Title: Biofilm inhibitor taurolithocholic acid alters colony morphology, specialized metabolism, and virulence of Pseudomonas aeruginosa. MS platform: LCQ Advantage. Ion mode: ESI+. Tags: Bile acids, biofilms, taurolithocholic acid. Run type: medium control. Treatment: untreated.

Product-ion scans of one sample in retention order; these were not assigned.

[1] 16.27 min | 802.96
   mass/charge      Abundance
        423.98            100
        484.09             93
        589.22             79
        479.64             71
        717.88             70
        795.55             70
        750.47             65
        575.96             63
        802.62             59
        320.79             46
        260.55             43
        508.96             38
        736.24             36
        770.32             31
        722.96             29
        739.02             25
        671.15             24
        412.90             23
        347.88             18
        755.76             17
        793.53             16
        369.17             15

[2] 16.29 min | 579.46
   mass/charge      Abundance
        573.37            100
        579.34             88
        523.63             52
        517.39             45
        371.37             40
        574.13             32
        485.60             32
        260.19             24
        293.82             20
        472.81             20
        181.62             20
        223.60             20
        239.07             20
        384.30             18
        255.91             18
        437.24             18
        366.41             16
        243.19             16
        445.08             15
        563.29             15
        322.58             14
        259.14             14

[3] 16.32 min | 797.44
   mass/charge      Abundance
        797.27            100
        783.15             97
        444.31             82
        776.67             53
        768.79             52
        778.31             40
        477.44             33
        248.62             27
        716.36             24
        700.89             22
        711.46             22
        627.53             19
        753.03             19
        735.52             19
        708.11             18
        788.03             15
        740.22             13

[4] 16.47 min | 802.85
   mass/charge      Abundance
        802.73            100
        589.85             29
        669.91             20
        470.86             19
        276.87             19
        768.80             14
        781.75             10
        715.02              9
        383.41              8
        439.11              7
        763.74              6
        636.41              6
        582.99              6
        472.76              5
        656.96              4

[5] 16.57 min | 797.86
   mass/charge      Abundance
        779.01            100
        692.38             59
        789.35             52
        779.79             23

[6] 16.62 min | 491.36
   mass/charge      Abundance
        378.65            100
        266.57             66
        410.27             26
        379.73             21
        267.66             16
        475.53             14
        350.69             12
        447.18              8
        280.68              8
        299.38              7
        334.58              6
        352.47              5
        377.73              5
        446.51              4
        297.16              4
        381.78              4
        355.90              4
        401.32              4
        444.88              3
        284.13              3
        396.28              3
        349.29              3

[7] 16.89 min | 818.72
   mass/charge      Abundance
        445.29            100
        495.28             95
        771.93             90
        637.02             55
        493.09             42
        574.49             40
        775.32             36
        713.27             31
        755.23             26
        296.02             25
        790.03             24
        552.92             20
        801.13             11
        533.87             10

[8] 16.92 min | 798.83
   mass/charge      Abundance
        798.69            100
        717.69             34
        617.09             31
        781.13             28
        610.08             27
        755.75             24
        712.73             22
        287.04              8
        752.69              7
        314.43              6

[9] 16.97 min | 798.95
   mass/charge      Abundance
        561.48            100
        781.03             83
        704.90             59
        626.13             52
        482.36             46
        787.02             37
        536.28             36
        712.57             34
        714.09             22
        752.55             13
        317.85             10
        543.77              8
        669.95              7

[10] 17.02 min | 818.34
   mass/charge      Abundance
        795.69            100
        427.79             71
        732.70             67
        801.17             57
        801.87             55
        653.54             54
        663.10             45
        818.29             30
        648.87             23
        799.28             22
        799.93             18
        814.04             18
        729.35             17
        357.50             17
        785.78             11
        807.92              8
        574.08              4

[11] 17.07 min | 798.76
   mass/charge      Abundance
        798.57            100
        787.84             41
        779.96             23
        696.73             23
        717.84             19
        701.29             18
        587.04             16
        628.01             14
        472.13             13
        600.87             13
        784.07             12
        763.48              9
        678.86              8
        754.99              4

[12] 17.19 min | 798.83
   mass/charge      Abundance
        799.20            100
        765.10             45
        579.98             37
        780.30             24
        749.79             16
        669.32             14
        458.82              9
        443.65              6
        798.52              5
        787.02              5
        697.19              4
